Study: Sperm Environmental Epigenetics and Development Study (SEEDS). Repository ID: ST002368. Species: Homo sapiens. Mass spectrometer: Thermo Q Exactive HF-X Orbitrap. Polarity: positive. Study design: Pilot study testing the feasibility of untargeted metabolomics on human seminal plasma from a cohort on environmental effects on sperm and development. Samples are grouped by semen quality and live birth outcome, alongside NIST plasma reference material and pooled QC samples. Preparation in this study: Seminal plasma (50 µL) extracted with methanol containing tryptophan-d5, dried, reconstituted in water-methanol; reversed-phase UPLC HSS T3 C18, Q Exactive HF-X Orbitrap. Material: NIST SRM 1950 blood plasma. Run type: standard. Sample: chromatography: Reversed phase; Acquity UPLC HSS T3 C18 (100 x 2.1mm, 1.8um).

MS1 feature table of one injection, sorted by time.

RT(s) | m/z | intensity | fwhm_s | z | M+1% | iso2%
598 | 222.1465 | 6.6e6 | 6 | 1 | 11 | -
598 | 254.1726 | 5.3e6 | 6 | 1 | 10 | -
598 | 200.1646 | 3.5e6 | 6 | - | - | -
598 | 151.0736 | 4.3e5 | 25 | - | - | -
598 | 119.0857 | 2.2e5 | 14 | - | - | -
600 | 183.1381 | 2.4e5 | 9 | - | - | -
600 | 134.0379 | 2.1e5 | 25 | - | - | -
600 | 196.0082 | 2.0e5 | 41 | - | - | -
601 | 155.1067 | 1.7e6 | 6 | - | - | -
601 | 173.1173 | 3.3e5 | 17 | - | - | -
601 | 125.0711 | 2.0e5 | 65 | - | - | -
601 | 133.0027 | 2.0e5 | 36 | - | - | -
603 | 203.0526 | 1.7e6 | 6 | - | - | -
603 | 149.0030 | 8.2e5 | 22 | - | - | -
604 | 207.1356 | 3.1e6 | 5 | - | - | -
604 | 137.0598 | 3.0e5 | 15 | - | - | -
606 | 117.0911 | 5.4e6 | 49 | 1 | 6 | -
606 | 265.1409 | 2.1e5 | 14 | - | - | -
608 | 134.9965 | 1.0e7 | 11 | - | - | -
608 | 84.9597 | 9.3e6 | 12 | - | - | -
608 | 139.0548 | 2.7e6 | 400 | - | - | -
608 | 327.1414 | 9.4e5 | 8 | - | - | -
608 | 149.0087 | 7.6e5 | 76 | - | - | -
608 | 139.0698 | 5.2e5 | 34 | - | - | -
608 | 141.0910 | 3.4e5 | 39 | - | - | -
608 | 163.9727 | 2.5e5 | 384 | - | - | -
608 | 198.9850 | 2.3e5 | 9 | - | - | -
608 | 155.0470 | 2.0e5 | 12 | - | - | -
608 | 103.0390 | 1.8e5 | 15 | - | - | -
608 | 169.0860 | 1.6e5 | 11 | - | - | -
609 | 237.1097 | 1.6e6 | 6 | - | - | -
609 | 151.0017 | 2.3e5 | 65 | - | - | -
609 | 111.0442 | 2.2e5 | 68 | - | - | -
609 | 135.9819 | 2.1e5 | 31 | - | - | -
609 | 195.9979 | 2.1e5 | 50 | - | - | -
611 | 141.1275 | 4.3e5 | 752 | - | - | -
611 | 181.1206 | 3.6e5 | 35 | - | - | -
611 | 251.0890 | 2.4e5 | 20 | - | - | -
611 | 235.0940 | 2.4e5 | 12 | - | - | -
612 | 213.1097 | 1.2e6 | 14 | - | - | -
614 | 207.1356 | 6.0e6 | 6 | - | - | -
614 | 185.1537 | 7.4e5 | 5 | - | - | -
614 | 164.9902 | 3.6e5 | 74 | - | - | -
614 | 152.0706 | 3.4e5 | 14 | - | - | -
614 | 195.1357 | 2.9e5 | 12 | - | - | -
614 | 134.0714 | 2.3e5 | 56 | - | - | -
614 | 189.0435 | 2.1e5 | 22 | - | - | -
615 | 391.2842 | 1.8e5 | 20 | - | - | -
617 | 269.1383 | 1.7e6 | 8 | - | - | -
617 | 126.9722 | 2.6e5 | 39 | - | - | -
617 | 249.0256 | 1.8e5 | 23 | - | - | -
617 | 173.9850 | 1.7e5 | 17 | - | - | -
618 | 159.1170 | 6.4e6 | 5 | - | - | -
618 | 307.0852 | 4.1e6 | 6 | - | - | -
618 | 163.0755 | 2.8e6 | 6 | - | - | -
618 | 225.1098 | 2.4e6 | 5 | - | - | -
618 | 107.0493 | 7.3e5 | 6 | - | - | -
618 | 277.1410 | 6.9e5 | 9 | - | - | -
618 | 119.0857 | 4.8e5 | 8 | - | - | -
618 | 331.2090 | 3.8e5 | 12 | - | - | -
618 | 105.0700 | 3.4e5 | 19 | - | - | -
618 | 129.1024 | 2.1e5 | 29 | - | - | -
618 | 166.0863 | 1.9e5 | 23 | - | - | -
618 | 163.9807 | 1.9e5 | 11 | - | - | -
620 | 169.1222 | 2.8e5 | 54 | - | - | -
622 | 179.1044 | 1.5e6 | 11 | - | - | -
622 | 169.0860 | 2.4e5 | 9 | - | - | -
622 | 118.1248 | 2.1e5 | 15 | - | - | -
625 | 181.0860 | 4.3e5 | 6 | - | - | -
625 | 91.9565 | 1.7e5 | 15 | - | - | -
626 | 143.0340 | 5.3e5 | 127 | - | - | -
626 | 308.9359 | 2.6e5 | 73 | - | - | -
626 | 153.0436 | 1.9e5 | 12 | - | - | -
626 | 88.9531 | 1.7e5 | 17 | - | - | -
626 | 113.0962 | 1.7e5 | 11 | - | - | -
626 | 158.1177 | 1.6e5 | 11 | - | - | -
628 | 175.9885 | 4.0e5 | 81 | - | - | -
628 | 141.0901 | 2.5e5 | 26 | - | - | -
628 | 160.1334 | 2.0e5 | 22 | - | - | -
628 | 206.9911 | 1.8e5 | 14 | - | - | -
628 | 128.9639 | 1.6e5 | 9 | - | - | -
629 | 193.1201 | 2.9e6 | 6 | - | - | -
629 | 241.1410 | 2.4e6 | 8 | - | - | -
629 | 209.1149 | 1.7e6 | 8 | - | - | -
629 | 201.1486 | 1.1e6 | 6 | - | - | -
629 | 149.0030 | 7.0e5 | 28 | - | - | -
629 | 134.0380 | 2.0e5 | 18 | - | - | -
632 | 137.0591 | 2.1e5 | 19 | - | - | -
634 | 236.0716 | 1.0e7 | 5 | - | - | -
634 | 214.0896 | 5.9e6 | 5 | - | - | -
634 | 314.2325 | 3.3e6 | 6 | - | - | -
634 | 109.0649 | 5.6e5 | 11 | - | - | -
634 | 315.1778 | 3.2e5 | 6 | - | - | -
634 | 318.9571 | 1.8e5 | 11 | - | - | -
634 | 181.0001 | 1.6e5 | 6 | - | - | -
635 | 246.2428 | 6.4e6 | 5 | - | - | -
635 | 94.0414 | 6.7e5 | 11 | - | - | -
635 | 253.1409 | 4.7e5 | 9 | - | - | -
635 | 151.0734 | 1.8e5 | 19 | - | - | -
635 | 135.0442 | 1.7e5 | 20 | - | - | -
637 | 211.1305 | 7.0e5 | 11 | - | - | -
637 | 139.0761 | 5.9e5 | 25 | - | - | -
637 | 139.0627 | 2.1e5 | 12 | - | - | -
637 | 210.0186 | 1.9e5 | 11 | - | - | -
638 | 165.9811 | 2.9e5 | 216 | - | - | -
638 | 92.0424 | 2.9e5 | 80 | - | - | -
638 | 265.1408 | 2.4e5 | 22 | - | - | -
638 | 151.0016 | 2.0e5 | 28 | - | - | -
638 | 199.0578 | 1.8e5 | 12 | - | - | -
638 | 163.9807 | 1.8e5 | 15 | - | - | -
640 | 152.0704 | 3.0e5 | 15 | - | - | -
640 | 87.0441 | 2.5e5 | 46 | - | - | -
640 | 187.0942 | 1.8e5 | 11 | - | - | -
642 | 96.0444 | 2.9e5 | 200 | - | - | -
642 | 88.9531 | 1.9e5 | 36 | - | - | -
642 | 156.0997 | 1.9e5 | 11 | - | - | -
642 | 195.9979 | 1.8e5 | 20 | - | - | -
642 | 231.0475 | 1.6e5 | 11 | - | - | -
643 | 134.9965 | 9.3e6 | 9 | - | - | -
643 | 225.1097 | 3.7e6 | 6 | - | - | -
643 | 219.0276 | 7.6e5 | 450 | - | - | -
643 | 164.9906 | 3.5e5 | 42 | - | - | -
643 | 293.9347 | 2.3e5 | 23 | - | - | -
643 | 255.9696 | 2.0e5 | 37 | - | - | -
643 | 141.0660 | 1.9e5 | 23 | - | - | -
643 | 196.0082 | 1.9e5 | 9 | - | - | -
643 | 253.1046 | 1.7e5 | 9 | - | - | -
645 | 245.9853 | 1.6e6 | 363 | - | - | -
645 | 249.1098 | 9.0e5 | 9 | - | - | -
645 | 158.1541 | 3.0e5 | 8 | - | - | -
646 | 84.9597 | 8.8e6 | 19 | - | - | -
646 | 277.1410 | 1.2e6 | 5 | - | - | -
646 | 261.1096 | 1.2e6 | 5 | - | - | -
646 | 167.0315 | 2.0e5 | 28 | - | - | -
648 | 88.9911 | 1.3e6 | 571 | - | - | -
648 | 97.1013 | 8.9e5 | 42 | - | - | -
648 | 167.0495 | 4.3e5 | 327 | - | - | -
648 | 195.1363 | 4.2e5 | 6 | - | - | -
648 | 141.0026 | 3.1e5 | 148 | - | - | -
648 | 154.1227 | 1.9e5 | 33 | - | - | -
648 | 163.0604 | 1.9e5 | 16 | - | - | -
648 | 128.0456 | 1.8e5 | 19 | - | - | -
649 | 221.1148 | 1.5e6 | 8 | - | - | -
649 | 115.1119 | 3.7e5 | 50 | - | - | -
649 | 135.0806 | 3.5e5 | 8 | - | - | -
649 | 181.1224 | 2.6e5 | 20 | - | - | -
649 | 350.9830 | 2.2e5 | 20 | - | - | -
651 | 141.0911 | 1.5e6 | 6 | - | - | -
651 | 107.9717 | 2.1e5 | 22 | - | - | -
651 | 318.9570 | 1.8e5 | 8 | - | - | -
652 | 93.0547 | 2.0e6 | 638 | - | - | -
652 | 149.0157 | 7.3e5 | 30 | - | - | -
652 | 163.1118 | 6.7e5 | 6 | - | - | -
652 | 152.0703 | 3.8e5 | 11 | - | - | -
652 | 243.0904 | 3.5e5 | 8 | - | - | -
652 | 133.1054 | 2.5e5 | 71 | - | - | -
652 | 391.2843 | 1.9e5 | 26 | - | - | -
652 | 194.9911 | 1.8e5 | 11 | - | - | -
654 | 181.0384 | 9.9e6 | 185 | - | - | -
654 | 134.9965 | 9.4e6 | 26 | - | - | -
654 | 209.1512 | 1.4e6 | 8 | - | - | -
654 | 237.1096 | 9.8e5 | 6 | - | - | -
656 | 209.1148 | 7.3e6 | 6 | 1 | 11 | -
656 | 187.1330 | 3.9e6 | 6 | - | - | -
656 | 109.1013 | 2.6e6 | 8 | - | - | -
656 | 223.9978 | 3.6e5 | 380 | - | - | -
656 | 158.0870 | 2.8e5 | 110 | - | - | -
656 | 234.0549 | 2.2e5 | 37 | - | - | -
656 | 203.9933 | 2.2e5 | 110 | - | - | -
657 | 151.0754 | 3.6e6 | 5 | - | - | -
657 | 171.9792 | 3.3e5 | 321 | - | - | -
657 | 164.9908 | 2.7e5 | 17 | - | - | -
657 | 216.0190 | 2.2e5 | 26 | - | - | -
659 | 116.9841 | 1.1e6 | 26 | - | - | -
659 | 367.2091 | 7.9e5 | 6 | - | - | -
659 | 105.0336 | 2.2e5 | 14 | - | - | -
659 | 158.1177 | 2.1e5 | 23 | - | - | -
659 | 120.0558 | 2.1e5 | 42 | - | - | -
660 | 236.1621 | 2.6e6 | 6 | - | - | -
660 | 268.1882 | 2.4e6 | 6 | - | - | -
660 | 214.1802 | 2.0e6 | 6 | - | - | -
660 | 163.0755 | 1.4e6 | 8 | - | - | -
662 | 144.9483 | 1.9e5 | 12 | - | - | -
663 | 179.1044 | 4.3e6 | 6 | - | - | -
663 | 157.1225 | 1.5e6 | 8 | - | - | -
663 | 191.1065 | 5.6e5 | 11 | - | - | -
663 | 279.1562 | 4.2e5 | 12 | - | - | -
663 | 109.0843 | 2.7e5 | 28 | - | - | -
663 | 140.1153 | 1.9e5 | 8 | - | - | -
663 | 136.0758 | 1.8e5 | 33 | - | - | -
665 | 84.9597 | 8.7e6 | 19 | - | - | -
665 | 163.1119 | 2.2e6 | 5 | - | - | -
666 | 261.1097 | 1.0e7 | 6 | 1 | 14 | -
666 | 197.1149 | 7.4e5 | 8 | - | - | -
666 | 152.0703 | 3.0e5 | 28 | - | - | -
666 | 181.0001 | 2.0e5 | 14 | - | - | -
666 | 177.0213 | 1.8e5 | 12 | - | - | -
666 | 293.9345 | 1.8e5 | 26 | - | - | -
668 | 116.9883 | 4.8e5 | 22 | - | - | -
668 | 185.1538 | 3.3e5 | 19 | - | - | -
668 | 156.0997 | 2.1e5 | 14 | - | - | -
668 | 258.9882 | 2.1e5 | 14 | - | - | -
669 | 237.1460 | 6.1e6 | 6 | - | - | -
669 | 141.0909 | 3.1e5 | 29 | - | - | -
671 | 245.0784 | 4.7e6 | 8 | - | - | -
671 | 169.1202 | 7.6e5 | 9 | - | - | -
671 | 137.0661 | 2.1e5 | 14 | - | - | -
671 | 91.9565 | 1.9e5 | 11 | - | - | -
671 | 182.9507 | 1.8e5 | 8 | - | - | -
673 | 118.9903 | 4.3e5 | 406 | - | - | -
673 | 318.9571 | 2.5e5 | 47 | - | - | -
673 | 88.9532 | 2.2e5 | 11 | - | - | -
673 | 118.0944 | 2.2e5 | 25 | - | - | -
673 | 154.1227 | 1.9e5 | 17 | - | - | -
673 | 153.0436 | 1.8e5 | 12 | - | - | -
674 | 84.9597 | 8.7e6 | 11 | - | - | -
676 | 209.1537 | 1.6e6 | 5 | - | - | -
676 | 251.1253 | 8.4e5 | 12 | - | - | -
676 | 249.1460 | 5.0e5 | 11 | - | - | -
676 | 248.9372 | 2.6e5 | 26 | - | - | -
676 | 166.9808 | 2.5e5 | 122 | - | - | -
677 | 213.1461 | 7.6e6 | 6 | - | - | -
677 | 121.0173 | 1.9e6 | 460 | - | - | -
677 | 221.1148 | 9.1e5 | 6 | - | - | -
677 | 149.0030 | 5.5e5 | 42 | - | - | -
677 | 294.9199 | 2.6e5 | 257 | - | - | -
677 | 158.0126 | 2.2e5 | 17 | - | - | -
679 | 239.1253 | 1.8e6 | 6 | - | - | -
679 | 209.1149 | 1.5e6 | 11 | - | - | -
679 | 169.1224 | 5.4e5 | 8 | - | - | -
679 | 116.9883 | 4.0e5 | 8 | - | - | -
679 | 105.1105 | 2.8e5 | 17 | - | - | -
679 | 75.0805 | 1.9e5 | 25 | - | - | -
680 | 193.0385 | 2.2e6 | 551 | - | - | -
680 | 221.1512 | 1.2e6 | 6 | - | - | -
680 | 167.1065 | 4.3e5 | 23 | - | - | -
680 | 199.1693 | 2.8e5 | 9 | - | - | -
680 | 367.2091 | 2.4e5 | 17 | - | - | -
680 | 138.9518 | 2.1e5 | 9 | - | - | -
680 | 139.0627 | 2.1e5 | 9 | - | - | -
682 | 155.0296 | 5.3e6 | 511 | - | - | -
682 | 177.0547 | 2.7e6 | 5 | - | - | -
682 | 163.0391 | 1.7e6 | 9 | - | - | -
682 | 194.0077 | 1.7e6 | 377 | - | - | -
682 | 181.0496 | 1.5e6 | 8 | - | - | -
682 | 217.1799 | 1.3e6 | 6 | - | - | -
682 | 143.0683 | 2.5e5 | 76 | - | - | -
682 | 151.0731 | 2.1e5 | 9 | - | - | -
683 | 248.0342 | 3.5e5 | 275 | - | - | -
683 | 210.0185 | 2.9e5 | 62 | - | - | -
683 | 161.0962 | 2.7e5 | 23 | - | - | -
683 | 214.9669 | 2.5e5 | 46 | - | - | -
683 | 251.1616 | 2.2e5 | 9 | - | - | -
683 | 151.0016 | 2.0e5 | 23 | - | - | -
683 | 195.9977 | 1.8e5 | 29 | - | - | -
685 | 117.9894 | 1.2e6 | 605 | - | - | -
685 | 148.0023 | 3.7e5 | 274 | - | - | -
685 | 139.0369 | 2.0e5 | 9 | - | - | -
687 | 205.1222 | 1.3e6 | 8 | - | - | -
687 | 227.9747 | 1.0e6 | 357 | - | - | -
687 | 263.1617 | 5.0e5 | 9 | - | - | -
687 | 199.0578 | 2.3e5 | 56 | - | - | -
687 | 161.9903 | 2.2e5 | 218 | - | - | -
687 | 121.0649 | 2.2e5 | 19 | - | - | -
687 | 239.0761 | 2.2e5 | 23 | - | - | -
688 | 357.2037 | 3.2e6 | 6 | - | - | -
688 | 141.0908 | 3.3e5 | 9 | - | - | -
688 | 166.0617 | 2.8e5 | 127 | - | - | -
690 | 255.1566 | 7.4e6 | 6 | 1 | 12 | -
690 | 223.1305 | 4.1e6 | 6 | - | - | -
690 | 215.1642 | 3.1e6 | 6 | - | - | -
690 | 183.1381 | 1.0e6 | 6 | - | - | -
690 | 127.1119 | 2.5e5 | 8 | - | - | -
690 | 281.1721 | 2.5e5 | 11 | - | - | -
690 | 128.0456 | 2.0e5 | 19 | - | - | -
691 | 301.1410 | 3.6e5 | 227 | - | - | -
691 | 160.9488 | 2.2e5 | 30 | - | - | -
693 | 159.1169 | 5.6e5 | 5 | - | - | -
693 | 147.1200 | 4.8e5 | 67 | - | - | -
693 | 251.0424 | 1.9e5 | 11 | - | - | -
694 | 158.1539 | 8.5e6 | 6 | - | - | -
694 | 207.1356 | 7.5e5 | 26 | - | - | -
694 | 139.0631 | 2.1e5 | 12 | - | - | -
694 | 391.2843 | 2.0e5 | 14 | - | - | -
696 | 159.1574 | 6.9e6 | 5 | - | - | -
696 | 113.0598 | 7.0e5 | 8 | - | - | -
696 | 223.1681 | 5.5e5 | 14 | - | - | -
696 | 185.1537 | 5.5e5 | 12 | - | - | -
696 | 225.1464 | 5.4e5 | 19 | - | - | -
696 | 152.0706 | 2.8e5 | 17 | - | - | -
696 | 350.9830 | 2.3e5 | 42 | - | - | -
696 | 258.9881 | 2.0e5 | 14 | - | - | -
696 | 344.9903 | 2.0e5 | 25 | - | - | -
696 | 87.0441 | 1.9e5 | 16 | - | - | -
696 | 158.1177 | 1.8e5 | 9 | - | - | -
697 | 167.1066 | 3.6e5 | 19 | - | - | -
697 | 105.0700 | 2.3e5 | 19 | - | - | -
697 | 207.0179 | 2.2e5 | 31 | - | - | -
697 | 158.0965 | 2.1e5 | 16 | - | - | -
697 | 109.0843 | 2.1e5 | 14 | - | - | -
697 | 308.9360 | 2.1e5 | 16 | - | - | -
699 | 156.0330 | 2.3e5 | 20 | - | - | -
699 | 176.1282 | 2.3e5 | 28 | - | - | -
699 | 120.0558 | 2.0e5 | 20 | - | - | -
699 | 123.9931 | 1.9e5 | 34 | - | - | -
699 | 182.9507 | 1.9e5 | 16 | - | - | -
701 | 128.9798 | 2.5e5 | 55 | - | - | -
702 | 265.1409 | 2.2e5 | 12 | - | - | -
704 | 164.9805 | 1.1e6 | 315 | - | - | -
704 | 145.0496 | 7.0e5 | 22 | - | - | -
704 | 118.1203 | 2.8e5 | 172 | - | - | -
704 | 139.0425 | 2.2e5 | 16 | - | - | -
705 | 163.9876 | 1.1e7 | 17 | - | - | -
705 | 149.9975 | 5.0e6 | 445 | - | - | -
705 | 241.1410 | 1.3e6 | 6 | - | - | -
705 | 190.0141 | 2.7e5 | 88 | - | - | -
705 | 187.0942 | 2.2e5 | 28 | - | - | -
705 | 105.1104 | 2.1e5 | 25 | - | - | -
705 | 233.0785 | 2.0e5 | 13 | - | - | -
707 | 179.1068 | 4.6e6 | 5 | - | - | -
707 | 277.1410 | 1.3e6 | 5 | - | - | -
707 | 260.0009 | 1.1e6 | 270 | - | - | -
707 | 123.0034 | 2.9e5 | 387 | - | - | -
707 | 139.0840 | 2.1e5 | 27 | - | - | -
707 | 190.0388 | 2.0e5 | 17 | - | - | -
708 | 267.1566 | 3.4e6 | 6 | - | - | -
708 | 235.1305 | 2.2e6 | 6 | - | - | -
708 | 227.1642 | 1.6e6 | 6 | - | - | -
708 | 195.1381 | 6.8e5 | 6 | - | - | -
708 | 111.0207 | 2.2e5 | 20 | - | - | -
708 | 133.1054 | 2.0e5 | 16 | - | - | -
708 | 136.0000 | 1.9e5 | 18 | - | - | -
710 | 151.0745 | 1.9e5 | 9 | - | - | -
711 | 172.1697 | 1.4e6 | 4 | - | - | -
711 | 223.1668 | 8.6e5 | 4 | - | - | -
713 | 95.0856 | 6.2e6 | 6 | - | - | -
713 | 243.1955 | 6.2e6 | 6 | - | - | -
713 | 175.1482 | 4.4e6 | 6 | - | - | -
713 | 109.1013 | 4.3e6 | 6 | - | - | -
713 | 193.1588 | 4.2e6 | 6 | - | - | -
713 | 312.1481 | 3.4e6 | 6 | - | - | -
713 | 211.1693 | 3.0e6 | 6 | - | - | -
713 | 268.1882 | 2.5e6 | 6 | - | - | -
713 | 211.1305 | 1.5e6 | 6 | - | - | -
713 | 123.1170 | 1.2e6 | 10 | - | - | -
713 | 183.1745 | 9.6e5 | 6 | - | - | -
713 | 229.1799 | 6.3e5 | 6 | - | - | -
713 | 119.0857 | 5.7e5 | 8 | - | - | -
713 | 94.0414 | 5.5e5 | 9 | - | - | -
713 | 105.0700 | 4.9e5 | 9 | - | - | -
713 | 93.0700 | 4.7e5 | 17 | - | - | -
713 | 149.1326 | 4.1e5 | 9 | - | - | -
713 | 88.9532 | 2.7e5 | 20 | - | - | -
714 | 84.9597 | 8.9e6 | 17 | - | - | -
714 | 164.9891 | 4.2e5 | 52 | - | - | -
714 | 151.1119 | 3.1e5 | 14 | - | - | -
714 | 181.0002 | 2.7e5 | 46 | - | - | -
714 | 215.1642 | 2.6e5 | 6 | - | - | -
714 | 128.9639 | 2.5e5 | 25 | - | - | -
714 | 98.0601 | 2.4e5 | 49 | - | - | -
716 | 253.1405 | 5.9e5 | 25 | - | - | -
716 | 165.9811 | 2.4e5 | 28 | - | - | -
717 | 279.0933 | 3.6e6 | 5 | - | - | -
717 | 209.1148 | 9.4e5 | 11 | - | - | -
717 | 305.1722 | 5.7e5 | 8 | - | - | -
717 | 119.0190 | 2.3e5 | 20 | - | - | -
717 | 160.1334 | 2.0e5 | 15 | - | - | -
719 | 167.1064 | 3.4e5 | 11 | - | - | -
719 | 119.0899 | 2.3e5 | 15 | - | - | -
719 | 85.0285 | 1.9e5 | 14 | - | - | -
719 | 251.0424 | 1.9e5 | 15 | - | - | -
720 | 342.2639 | 1.5e6 | 9 | - | - | -
720 | 349.1985 | 7.9e5 | 5 | - | - | -
720 | 149.0016 | 3.5e5 | 48 | - | - | -
720 | 391.2842 | 2.4e5 | 19 | - | - | -
720 | 134.0380 | 2.2e5 | 83 | - | - | -
722 | 84.9598 | 8.9e6 | 165 | - | - | -
722 | 157.1225 | 2.5e6 | 6 | - | - | -
722 | 247.1304 | 1.7e6 | 6 | - | - | -
722 | 198.1853 | 8.1e5 | 5 | - | - | -
722 | 127.1119 | 2.1e5 | 15 | - | - | -
722 | 143.9987 | 2.1e5 | 17 | - | - | -
722 | 151.0732 | 2.0e5 | 12 | - | - | -
724 | 253.1772 | 2.4e5 | 6 | - | - | -
725 | 183.0806 | 6.9e6 | 5 | - | - | -
725 | 167.1065 | 5.2e5 | 8 | - | - | -
725 | 105.0336 | 5.1e5 | 12 | - | - | -
727 | 235.1667 | 5.1e5 | 12 | - | - | -
727 | 149.0028 | 3.7e5 | 60 | - | - | -
727 | 154.1227 | 2.2e5 | 18 | - | - | -
728 | 129.0304 | 7.1e6 | 292 | - | - | -
728 | 158.0126 | 2.2e5 | 29 | - | - | -
730 | 211.1305 | 1.9e6 | 6 | - | - | -
730 | 253.1411 | 1.9e6 | 8 | - | - | -
730 | 225.1460 | 5.5e5 | 11 | - | - | -
730 | 209.1516 | 4.0e5 | 8 | - | - | -
730 | 185.1538 | 3.8e5 | 8 | - | - | -
731 | 265.1409 | 2.1e6 | 5 | - | - | -
731 | 239.1253 | 1.4e6 | 8 | - | - | -
731 | 263.1253 | 4.7e5 | 8 | - | - | -
